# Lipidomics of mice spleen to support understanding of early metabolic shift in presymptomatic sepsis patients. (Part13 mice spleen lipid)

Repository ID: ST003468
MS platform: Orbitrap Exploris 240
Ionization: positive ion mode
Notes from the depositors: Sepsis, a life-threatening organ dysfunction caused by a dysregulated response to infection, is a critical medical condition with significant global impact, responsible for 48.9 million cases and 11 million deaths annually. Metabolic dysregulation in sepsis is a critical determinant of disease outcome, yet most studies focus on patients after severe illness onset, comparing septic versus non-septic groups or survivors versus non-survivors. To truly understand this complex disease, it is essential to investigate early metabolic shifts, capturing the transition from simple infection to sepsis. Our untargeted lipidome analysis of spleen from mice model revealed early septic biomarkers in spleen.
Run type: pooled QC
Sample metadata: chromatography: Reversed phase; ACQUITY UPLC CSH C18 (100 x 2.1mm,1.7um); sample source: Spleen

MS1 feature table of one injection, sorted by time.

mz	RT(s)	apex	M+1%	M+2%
520.225	408	2.6e6	46	25
878.243	408	9.4e5	84	64
841.152	408	8.4e5	67	65
640.231	408	6.0e6	57	44
844.526	408	7.9e5	49	-
828.551	409	3.0e6	-	-
740.522	409	1.8e6	-	-
830.561	409	6.1e5	30	-
790.576	410	7.1e5	52	-
829.554	411	1.5e6	-	-
968.259	412	4.6e6	90	75
910.218	412	4.0e6	83	-
933.126	412	1.4e6	76	-
972.257	412	1.3e6	37	15
770.570	412	9.9e5	45	17
918.147	412	8.7e5	-	-
919.149	412	8.6e5	57	32
917.148	412	8.1e5	-	-
936.124	412	6.8e5	64	-
954.244	412	2.5e6	82	67
772.528	413	2.0e6	53	15
940.228	414	5.5e6	91	73
935.125	414	1.1e6	-	-
812.323	414	1.5e6	74	60
728.521	414	9.2e5	44	-
1076.286	415	1.2e6	-	-
1164.137	415	1.6e6	115	-
1220.200	415	5.9e5	115	106
788.233	418	7.4e5	80	62
760.201	419	4.5e6	70	54
986.216	420	4.0e6	94	90
1000.269	420	2.1e6	93	85
966.280	420	7.7e5	91	-
875.181	420	6.9e5	77	76
1042.278	421	1.5e6	98	95
1077.286	421	7.3e5	59	-
812.544	421	5.3e5	53	21
1074.287	421	1.2e6	98	-
1014.248	421	1.0e6	100	73
938.254	421	6.8e5	84	-
858.526	424	8.8e5	59	20
882.280	424	4.8e5	-	-
686.219	425	3.5e6	69	51
580.192	425	7.2e5	59	29
730.595	425	5.7e5	33	-
874.491	425	5.6e5	56	-
804.266	426	5.4e5	-	-
805.265	426	4.8e5	72	-
1060.232	427	7.4e5	-	-
858.600	427	5.0e6	62	18
729.590	427	1.2e6	-	-
1062.229	427	8.9e5	55	-
1061.234	427	8.0e5	-	-
897.166	427	5.7e5	76	-
896.165	427	5.1e5	-	-
629.195	429	8.4e5	-	-
735.563	430	1.9e6	-	-
892.301	430	1.2e6	76	-
268.979	430	1.0e6	-	-
684.204	430	9.1e5	-	-
832.294	430	4.9e5	-	-
355.070	431	2.8e6	-	-
357.067	431	7.6e5	-	-
519.138	431	7.6e5	47	-
795.275	431	5.0e5	-	-
786.310	431	6.6e6	64	52
429.089	431	3.8e6	37	30
765.192	431	2.9e6	71	71
359.029	431	2.6e6	30	30
203.086	431	2.0e6	-	-
445.120	431	1.9e6	-	-
628.194	431	1.7e6	-	-
785.284	431	1.6e6	-	-
652.147	431	9.5e5	-	-
790.301	431	9.1e5	-	-
733.601	431	6.4e5	-	-
749.214	431	6.2e5	-	-
360.363	431	6.1e5	-	-
341.018	431	6.0e5	-	-
758.277	432	1.9e6	51	37
771.275	432	1.5e6	-	-
818.278	432	1.3e6	-	-
892.260	432	9.8e5	-	-
729.236	432	8.3e5	-	-
770.277	432	7.8e5	-	-
630.193	432	7.5e5	-	-
750.216	432	6.9e5	72	-
672.243	432	6.3e5	-	-
300.145	432	5.4e5	-	-
734.519	432	5.3e5	-	-
790.248	433	6.6e6	77	51
299.062	433	1.9e6	-	-
651.145	433	1.2e6	-	-
671.175	433	1.2e6	-	-
225.043	433	9.4e5	-	-
356.070	433	9.0e5	-	-
766.573	433	7.3e5	-	-
447.118	433	6.4e5	-	-
819.277	433	1.1e6	55	-
285.010	433	7.6e5	-	-
446.121	433	7.6e5	-	-
308.026	433	5.2e5	-	-
836.199	434	3.8e6	69	72
816.264	434	1.9e6	61	-
864.232	434	1.3e6	57	69
203.081	434	9.0e5	-	-
968.261	435	1.6e6	80	79
940.231	435	1.2e6	59	51
893.259	435	7.3e5	80	-
738.509	436	7.9e5	-	-
993.498	436	4.9e5	-	-
756.551	436	4.8e5	-	-
906.315	437	2.9e6	78	65
925.516	437	1.1e6	63	-
909.545	437	2.5e6	58	16
910.219	437	2.0e6	84	99
755.537	437	1.2e6	-	-
894.300	437	6.6e5	-	-
454.462	437	4.8e5	-	-
960.650	438	4.8e5	-	-
627.535	439	5.4e6	42	12
794.056	439	1.2e6	-	-
815.212	439	9.8e5	67	81
820.171	439	4.8e5	-	-
858.600	439	4.8e6	54	-
1000.267	439	2.6e6	78	77
782.446	439	1.9e6	-	-
742.578	439	8.3e5	73	-
841.624	439	7.5e5	-	-
1064.218	439	7.1e5	-	-
856.246	439	6.3e5	-	-
1078.283	439	6.3e5	-	-
1074.291	440	9.5e5	103	110
855.661	440	8.2e5	55	-
839.554	440	4.9e5	-	-
786.505	440	1.1e6	51	-
1218.830	440	1.1e6	43	-
793.557	440	8.7e5	80	-
783.496	441	2.2e6	28	-
866.525	441	1.6e6	55	28
762.531	441	1.3e6	43	-
801.545	441	1.3e6	96	-
872.538	441	1.2e6	52	-
783.695	441	1.0e6	-	-
805.050	441	9.8e5	-	-
862.288	442	3.5e6	79	61
754.535	442	2.5e6	-	-
930.609	442	1.3e6	65	-
770.512	442	9.6e5	-	-
783.450	442	9.1e5	-	-
729.589	442	8.5e5	-	-
1184.839	442	8.1e5	83	-
224.128	442	1.1e6	-	-
1219.337	442	8.1e5	-	-
840.625	442	5.8e5	-	-
768.591	443	2.5e6	58	-
410.762	443	1.0e6	59	-
941.545	443	6.1e5	-	-
938.531	443	5.1e5	76	-
1218.326	443	4.8e5	-	-
771.515	444	4.9e5	-	-
804.264	445	5.9e5	-	-
989.218	445	5.2e5	49	-
748.527	446	5.1e6	44	13
722.514	446	1.1e6	46	-
986.215	446	1.0e6	-	-
984.237	446	6.3e5	-	-
659.528	448	8.2e5	-	-
680.482	448	6.1e5	38	-
985.237	448	5.2e5	-	-
815.214	450	7.5e5	-	-
586.438	450	5.3e5	50	-
355.070	452	1.1e6	-	-
754.575	452	6.6e5	72	-
729.123	452	6.0e5	-	-
727.143	452	5.9e5	-	-
788.233	452	4.5e6	-	-
878.242	452	4.3e6	82	-
789.233	452	4.1e6	60	32
868.243	452	1.6e6	42	20
834.219	452	1.5e6	-	-
893.256	452	1.3e6	-	-
880.591	452	1.2e6	-	-
802.161	452	1.0e6	-	-
577.519	452	8.0e5	-	-
914.289	452	7.6e5	-	-
892.539	452	7.5e5	-	-
745.153	452	5.5e5	-	-
974.165	452	5.1e5	-	-
861.235	452	4.9e5	-	-
686.219	453	6.0e6	68	56
864.230	453	2.9e6	-	-
803.161	453	1.3e6	31	-
841.153	453	6.4e5	-	-
858.131	453	6.3e5	-	-
859.130	453	5.9e5	-	-
690.215	453	5.7e5	-	-
842.154	453	5.6e5	84	-
863.564	453	5.1e5	-	-
865.231	453	2.9e6	83	-
912.199	453	2.0e6	78	-
536.504	453	1.4e6	41	-
760.273	453	1.4e6	-	-
835.215	453	1.4e6	-	-
518.493	453	1.0e6	54	-
878.158	453	8.1e5	-	-
731.119	453	5.4e5	-	-
913.289	454	1.8e6	-	-
766.562	454	1.8e6	45	-
892.255	454	1.0e6	-	-
915.197	454	9.1e5	41	-
1063.226	454	7.5e5	75	-
881.676	454	5.6e5	-	-
701.577	455	1.7e6	36	-
689.217	455	1.6e6	-	-
801.160	455	1.5e6	-	-
846.540	455	1.2e6	54	-
881.594	455	7.6e5	-	-
774.544	455	4.9e5	-	-
818.607	455	1.4e6	49	-
822.172	455	1.0e6	-	-
788.543	455	6.3e5	-	-
830.567	456	3.2e6	51	-
1061.237	456	1.2e6	96	-
834.527	456	1.0e6	62	-
972.167	456	7.3e5	92	-
1060.237	457	9.9e5	-	-
682.563	457	5.9e5	-	-
700.573	457	3.8e6	-	-
720.553	457	2.0e6	40	85
758.686	457	1.8e6	-	-
988.216	457	1.1e6	59	-
848.542	457	8.9e5	-	-
843.524	458	7.3e5	-	-
917.544	458	7.0e5	-	-
790.576	459	6.0e6	54	-
796.525	459	4.9e6	44	17
203.086	459	1.8e6	-	-
777.540	459	1.0e6	123	-
781.055	459	7.8e5	-	-
816.557	459	6.5e5	-	-
687.183	459	1.2e6	-	-
203.081	459	9.4e5	-	-
910.218	459	9.2e5	-	-
1156.322	459	7.5e5	-	-
762.581	460	2.4e6	-	-
759.663	460	2.3e6	-	-
759.500	460	1.9e6	-	-
803.249	460	1.6e6	-	-
986.220	460	1.4e6	95	-
822.278	460	1.3e6	39	-
712.205	460	1.2e6	68	34
769.556	460	1.0e6	63	-
398.762	460	9.2e5	80	-
831.658	460	9.1e5	56	-
1148.842	460	6.4e5	-	-
816.621	460	6.0e5	-	-
1182.829	460	5.4e5	-	-
651.146	460	5.2e5	-	-
596.223	460	4.9e5	-	-
838.560	461	4.9e6	55	16
711.204	461	1.3e6	-	-
725.165	461	1.1e6	-	-
579.105	461	7.6e5	59	-
727.164	461	7.4e5	-	-
781.187	461	7.0e6	63	53
758.223	461	1.9e6	69	-
862.287	461	1.9e6	74	56
686.182	461	1.5e6	-	-
842.522	461	1.5e6	-	-
777.325	461	8.7e5	-	-
688.182	461	7.4e5	49	-
910.511	461	6.2e5	-	-
802.246	462	2.7e6	-	-
790.248	462	1.3e6	77	63
833.295	462	1.3e6	79	40
726.164	462	9.6e5	-	-
728.229	462	5.0e5	-	-
832.296	463	1.3e6	-	-
667.177	464	1.1e6	66	-
690.508	465	1.0e6	43	-
852.248	467	4.8e6	65	-
907.315	467	1.1e6	-	-
893.301	467	5.6e5	-	-
1003.267	467	5.5e5	-	-
688.217	468	1.3e6	-	-
1074.286	468	8.7e5	-	-
687.220	468	1.6e6	-	-
879.286	468	8.2e5	-	-
906.313	469	1.6e6	-	-
1075.288	469	9.4e5	84	65
714.251	469	7.7e5	48	40
742.283	470	2.1e6	-	-
722.163	470	9.8e5	71	34
701.172	470	9.7e5	-	-
707.229	470	6.4e5	30	-
718.594	470	5.4e5	-	-
445.120	470	1.8e6	44	26
721.163	470	1.2e6	-	-
874.161	471	1.1e6	-	-
730.265	472	4.4e6	48	19
908.293	472	4.1e6	89	80
968.259	472	1.6e6	87	80
743.283	472	1.5e6	-	-
717.591	472	1.4e6	-	-
857.185	472	1.4e6	-	-
821.588	472	6.4e5	37	-
727.245	472	4.8e5	-	-
788.544	472	6.4e6	51	-
912.197	472	3.3e6	87	-
894.277	472	2.8e6	75	73
593.158	472	2.4e6	59	39
915.195	472	1.4e6	62	24
875.159	472	1.2e6	51	47
858.185	472	1.2e6	84	54
817.191	472	1.1e6	-	-
818.195	472	1.0e6	80	37
933.127	472	6.2e5	78	-
879.242	472	5.3e5	-	-
917.150	472	4.9e5	89	-
880.261	473	6.7e6	78	69
954.243	473	7.8e5	96	79
839.197	473	5.8e5	-	-
940.228	474	1.8e6	93	89
820.586	474	1.1e6	-	-
817.555	474	5.1e5	-	-
914.196	474	2.5e6	-	-
873.159	474	1.5e6	-	-
813.609	474	4.8e5	43	-
806.567	475	5.1e6	52	-
856.584	475	8.6e5	49	-
762.504	476	1.4e6	48	17
822.542	476	1.2e6	53	-
816.551	476	9.2e5	-	-
1062.215	477	8.1e5	-	-
1064.214	477	7.4e5	-	-
1045.204	478	6.4e5	-	-
1165.136	480	2.5e6	116	-
1222.198	480	3.2e6	71	37
1168.134	480	1.1e6	-	-
941.283	480	9.5e5	-	-
1220.199	481	2.0e6	-	-
951.281	481	5.9e6	-	-
950.283	481	3.7e6	-	-
1164.137	481	2.3e6	-	-
446.121	481	1.5e6	-	-
297.082	481	1.5e6	-	-
287.006	481	1.2e6	-	-
938.286	482	3.6e6	74	79
977.283	482	2.2e6	-	-
223.064	482	2.2e6	-	-
248.059	482	1.8e6	-	-
415.037	482	1.6e6	-	-
301.059	482	1.6e6	-	-
893.227	483	4.7e6	-	-
225.043	483	4.7e6	-	-
231.321	483	2.9e6	-	-
231.314	483	2.1e6	-	-
976.282	483	1.8e6	-	-
266.999	483	1.6e6	-	-
231.442	483	1.4e6	-	-
445.120	483	4.2e6	-	-
300.062	483	2.4e6	-	-
341.018	483	2.3e6	-	-
231.563	483	2.2e6	-	-
227.450	483	1.9e6	-	-
819.210	483	1.8e6	-	-
854.249	484	5.7e6	-	-
986.330	484	4.0e6	-	-
930.210	484	2.9e6	-	-
909.246	484	2.6e6	-	-
906.313	484	2.5e6	-	-
702.214	484	2.2e6	-	-
231.064	484	2.2e6	-	-
231.820	484	2.1e6	-	-
519.139	484	1.5e6	-	-
203.086	485	6.4e6	-	-
285.010	485	5.5e6	29	-
793.593	485	3.6e6	-	-
654.125	485	3.5e6	-	-
357.067	485	3.5e6	-	-
932.215	485	3.0e6	68	-
975.282	485	2.0e6	-	-
308.026	485	3.6e6	-	-
231.071	485	3.6e6	-	-
231.571	485	2.7e6	-	-
281.051	485	2.6e6	-	-
269.978	485	1.7e6	-	-
833.224	486	5.3e6	-	-
356.070	486	4.7e6	-	-
818.212	486	3.3e6	-	-
894.224	486	2.0e6	-	-
653.125	487	5.8e6	-	-
834.225	487	5.1e6	65	53
878.283	487	1.7e6	-	-
655.123	487	2.6e6	-	-
910.219	488	3.7e6	75	-
744.260	489	2.1e6	-	-
892.291	489	1.8e6	-	-
1064.214	489	8.1e5	-	-
